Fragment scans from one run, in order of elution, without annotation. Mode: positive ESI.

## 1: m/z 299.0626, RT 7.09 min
161.0963   15
177.1272   10
196.1318   12
241.1780   10
249.9905   12
250.9785   12
263.1755   16
282.2507   10
283.0316   10
285.0238   11
299.0628   100

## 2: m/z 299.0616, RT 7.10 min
135.1181   3
177.1662   4
190.9961   5
207.0372   6
209.0778   4
225.0481   6
226.0478   4
228.9975   4
230.0063   5
248.9890   3
256.2683   4
265.0252   6
266.0184   3
266.9965   3
268.0032   3
269.0155   3
282.0540   4
283.0179   6
284.0280   7
285.0211   4
297.2395   3
299.0610   100

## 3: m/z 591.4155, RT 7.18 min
93.0739   5
163.1538   4
171.1149   7
211.1467   5
393.3571   5
411.3600   100
412.3632   44
413.3741   5
429.3838   7
589.4282   40

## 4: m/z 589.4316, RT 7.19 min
89.0592   1
123.1190   1
255.1125   2
271.2244   2
276.2728   2
283.2641   1
307.1445   2
317.1706   2
369.3214   1
383.2625   1
400.2998   1
411.3616   27
412.3643   8
429.3639   2
430.3921   2
449.3180   1
555.3707   1
571.3066   1
573.3207   1
587.5384   1
587.5790   2
589.4288   100

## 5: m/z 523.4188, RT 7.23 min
90.0618   31
101.0693   27
105.0694   27
113.0562   24
127.1162   23
133.0884   31
137.0935   32
175.0718   23
177.1186   29
197.2236   25
227.1631   23
241.2516   25
245.2246   29
263.1617   26
279.1920   31
291.2059   31
327.2110   24
329.2991   31
330.2984   32
349.2696   28
461.3747   29
523.4183   100

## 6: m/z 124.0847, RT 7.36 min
123.0931   4
124.0369   23
124.0869   100
124.1605   1

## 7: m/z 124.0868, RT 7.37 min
111.1465   3
124.0862   100

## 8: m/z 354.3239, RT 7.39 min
95.0151   4
99.0643   9
113.0785   6
122.1048   4
131.0883   8
147.0791   5
151.1508   4
215.1903   4
309.2472   5
313.2894   16
314.2914   5
315.2889   8
331.3020   100
332.3047   34
333.3049   8
349.3183   19
350.3122   7

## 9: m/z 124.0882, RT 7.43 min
123.0903   13
124.0366   14
124.0861   100

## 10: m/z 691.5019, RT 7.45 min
97.0997   3
125.0971   3
133.0872   8
135.0841   4
145.0770   3
156.0901   3
250.0700   2
267.1482   3
270.0522   2
289.1958   3
317.1968   3
319.2615   2
323.1453   2
375.2180   3
377.2194   2
395.2820   3
451.3588   2
559.3246   3
648.1887   3
689.4716   3
689.4917   3
691.4977   100

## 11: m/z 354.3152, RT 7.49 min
95.0176   10
111.1180   11
116.0505   5
117.0737   22
118.0697   7
125.1266   14
131.0871   21
144.0839   7
147.0843   5
159.1142   8
195.1464   8
222.1248   5
249.2644   12
289.2472   7
295.2796   12
313.2873   21
314.2989   9
331.3010   85
332.3206   7
333.3007   14
349.3163   18
354.3184   100

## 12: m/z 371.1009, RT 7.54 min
97.0666   23
179.1098   23
181.0775   25
266.9967   36
268.9781   22
269.9749   21
283.0377   21
285.0067   42
285.9932   11
287.0079   23
303.0168   25
333.2784   16
339.0415   21
351.2927   23
355.0690   100
355.2928   12
356.0647   75
357.0594   48
369.2262   21
369.2882   19
371.0982   46

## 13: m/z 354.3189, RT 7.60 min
75.0420   7
77.0021   6
89.0250   5
95.0213   21
103.0628   6
111.1164   6
113.0803   9
119.0578   9
121.0603   8
131.0894   8
147.0865   16
168.1180   11
256.1523   6
256.2584   8
276.2423   6
313.2946   19
331.3003   80
332.3063   26
333.2994   16
349.3128   16
352.3393   6
354.3181   100

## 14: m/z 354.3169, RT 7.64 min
100.0712   6
106.0339   8
109.1031   9
111.1223   8
117.0718   11
131.0871   10
132.0961   6
147.0837   7
147.1204   6
159.1247   6
225.2012   14
230.1385   6
257.2269   9
289.2514   6
313.2935   24
314.2968   9
315.2971   6
331.3000   52
332.3050   7
333.2982   10
333.3327   7
354.3199   100

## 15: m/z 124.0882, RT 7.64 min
123.0913   5
124.0864   100

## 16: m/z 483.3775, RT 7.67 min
95.0827   9
97.0994   9
123.0779   13
123.1203   10
125.0957   10
170.1515   9
189.0044   11
189.1035   12
201.1401   10
207.1362   9
217.1303   10
231.1881   16
267.2124   9
313.2783   10
315.0319   9
320.1720   9
339.2941   16
437.3505   11
445.3517   10
465.3387   9
467.3415   10
481.3552   100

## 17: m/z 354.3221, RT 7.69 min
95.0130   6
99.0627   6
113.1308   6
117.0742   6
122.0700   5
131.0895   19
132.0925   5
139.0777   6
147.0905   6
149.0801   6
225.2238   5
253.2980   5
293.1420   5
313.2957   11
314.2973   9
331.3025   92
332.3215   18
333.3064   9
338.3064   5
349.3081   6
350.3087   6
354.3195   100

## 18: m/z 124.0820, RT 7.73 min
83.0618   100
115.9630   96

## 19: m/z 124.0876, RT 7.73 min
123.0969   6
124.0385   11
124.0871   100
124.1507   1

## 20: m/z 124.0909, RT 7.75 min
124.0368   16
124.0862   100

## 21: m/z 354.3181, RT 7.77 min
97.0465   4
101.0401   5
107.0499   5
147.0863   10
261.2230   5
295.2748   5
307.1509   4
313.2934   9
315.2955   6
331.3034   100
332.3070   31
333.2922   6
349.3130   8
354.3169   74

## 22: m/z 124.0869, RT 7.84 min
97.0610   4
124.0867   100

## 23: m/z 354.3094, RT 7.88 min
117.0734   12
131.0912   6
147.0820   5
191.1397   4
291.2399   4
313.2924   25
331.3019   100
332.3104   23
349.3141   21
350.3160   6

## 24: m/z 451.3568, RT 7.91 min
135.1237   19
149.1342   13
171.1162   14
173.1338   23
175.1473   19
187.1467   54
191.1827   24
201.1664   41
203.1757   34
213.1668   19
253.1923   15
261.1857   22
262.1957   16
273.1724   16
275.2696   15
281.2358   14
287.2062   20
309.1604   17
309.2255   14
392.3411   17
449.2241   16
451.3501   100

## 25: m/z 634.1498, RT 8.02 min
166.1060   4
167.1286   4
225.0555   5
269.9792   6
285.0099   4
286.0066   6
287.0018   4
299.0804   5
300.0623   5
301.0602   5
311.3053   5
358.0571   5
371.1051   5
372.1005   8
372.1367   8
373.0947   17
374.0925   14
374.1400   6
375.1173   10
446.1307   5
632.4639   9
634.1516   100

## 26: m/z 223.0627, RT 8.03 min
164.0795   7
174.9930   8
178.9515   4
190.9972   22
192.0024   7
198.9728   12
200.9722   28
207.0360   18
208.0256   9
209.0159   11
223.0644   100

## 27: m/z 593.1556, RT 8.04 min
95.0548   19
101.1014   22
151.0780   21
205.1183   17
211.1552   16
239.0995   22
241.0997   24
268.9600   31
285.0122   51
299.0783   27
342.9985   20
344.9845   16
355.0687   100
356.0732   40
357.0652   68
360.0462   23
361.3641   21
373.1044   31
374.0815   16
376.0877   21
379.2643   18
591.4291   25

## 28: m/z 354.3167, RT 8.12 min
95.0187   8
99.0645   5
113.0786   6
117.0727   5
122.0638   5
131.0860   4
252.1345   4
275.2730   4
313.2892   15
314.3022   5
331.3025   100
332.3047   21
349.3087   9
354.3172   79

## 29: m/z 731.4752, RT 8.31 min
95.0895   7
118.0925   6
175.1350   10
177.1163   8
179.9682   5
189.1113   5
207.1550   6
213.1047   6
239.2252   5
297.3000   8
311.3073   6
351.1781   5
375.2084   5
397.2201   5
415.2800   6
543.3854   4
544.9390   5
728.4852   5
728.5953   8
729.5125   5
729.5795   6
731.4688   100

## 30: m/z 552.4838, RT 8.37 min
127.1505   15
151.0079   12
173.1210   15
177.1101   18
207.1093   8
223.0670   8
239.2318   11
268.1618   14
283.1827   12
329.1615   11
341.3473   9
375.1342   18
395.3181   10
448.4081   14
491.4068   18
529.3785   9
535.4579   93
536.4524   29
537.4627   21
549.4115   19
550.6271   35
552.4885   100

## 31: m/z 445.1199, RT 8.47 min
96.0904   8
167.0551   36
169.0450   6
225.0423   36
250.9658   11
275.2854   6
283.0346   6
324.9932   6
341.0239   10
342.0193   13
342.9784   7
343.9986   14
344.9955   6
359.0300   100
360.0253   29
361.0132   11
429.0861   76
430.0810   41
431.0869   22
432.0920   6
443.2756   8
445.1196   25

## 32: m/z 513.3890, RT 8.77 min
111.0823   18
142.9348   15
163.1425   15
181.0898   17
181.1228   13
189.1633   49
191.1773   69
203.1762   44
214.1605   14
217.1956   13
247.1294   16
249.1818   23
258.1653   13
263.1988   32
264.2086   18
279.1647   15
368.2156   17
384.3124   13
393.3446   29
453.3903   23
511.2644   16
513.3883   100

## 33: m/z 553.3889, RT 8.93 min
133.9737   2
142.9379   2
243.8535   3
254.2556   2
257.0352   2
259.2037   3
262.2546   3
263.1965   4
296.2830   2
313.1812   38
314.1833   3
364.2164   3
395.3794   2
460.2821   3
463.3169   2
511.1277   3
534.4978   6
535.3881   3
550.6502   3
551.3776   4
551.6371   4
553.3954   100

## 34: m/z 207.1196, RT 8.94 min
104.0468   5
121.1079   5
146.0504   3
146.9151   5
148.0835   6
149.0654   5
150.0641   11
164.0794   5
165.0702   5
165.1125   32
166.0966   10
207.1204   100

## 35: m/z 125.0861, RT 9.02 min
84.0822   6
107.0594   11
125.0848   100

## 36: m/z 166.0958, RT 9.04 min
107.0591   2
124.0871   17
124.1680   1
125.0744   4
148.0898   3
151.0168   2
166.0961   100

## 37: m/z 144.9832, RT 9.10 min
86.0609   11
103.0505   13
121.9666   65
122.9667   9
129.0365   9
131.9593   9
144.9796   100

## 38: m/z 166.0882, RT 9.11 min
124.0858   100
125.0703   21
126.0675   14
148.0863   8
151.0159   10
153.9766   10

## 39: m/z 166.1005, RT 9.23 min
106.0677   5
124.0884   26
125.0812   4
148.0886   5
150.0674   4
166.0974   100

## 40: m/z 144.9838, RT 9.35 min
85.0364   6
100.0472   7
103.0531   7
103.9530   4
104.0451   24
121.9658   76
122.9663   5
129.0257   3
131.9679   6
144.9805   100

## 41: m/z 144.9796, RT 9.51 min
85.0396   11
103.8892   8
103.9527   10
104.0456   20
121.9649   100
128.0735   12
144.9803   85

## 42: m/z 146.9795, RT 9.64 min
104.0117   10
104.0439   35
105.9569   13
123.9648   100
130.0298   13
135.9734   11
146.9796   67

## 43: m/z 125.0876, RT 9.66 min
123.9613   1
124.0361   3
124.0860   100
125.0872   26

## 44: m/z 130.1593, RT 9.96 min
85.0409   7
121.9622   6
130.1579   100

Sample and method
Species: Homo sapiens
Instrument: maXis
Preparation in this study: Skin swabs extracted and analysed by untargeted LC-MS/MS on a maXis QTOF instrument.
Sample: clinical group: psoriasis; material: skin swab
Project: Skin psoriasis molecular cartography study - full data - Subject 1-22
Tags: Skin, Psoriasis
MassIVE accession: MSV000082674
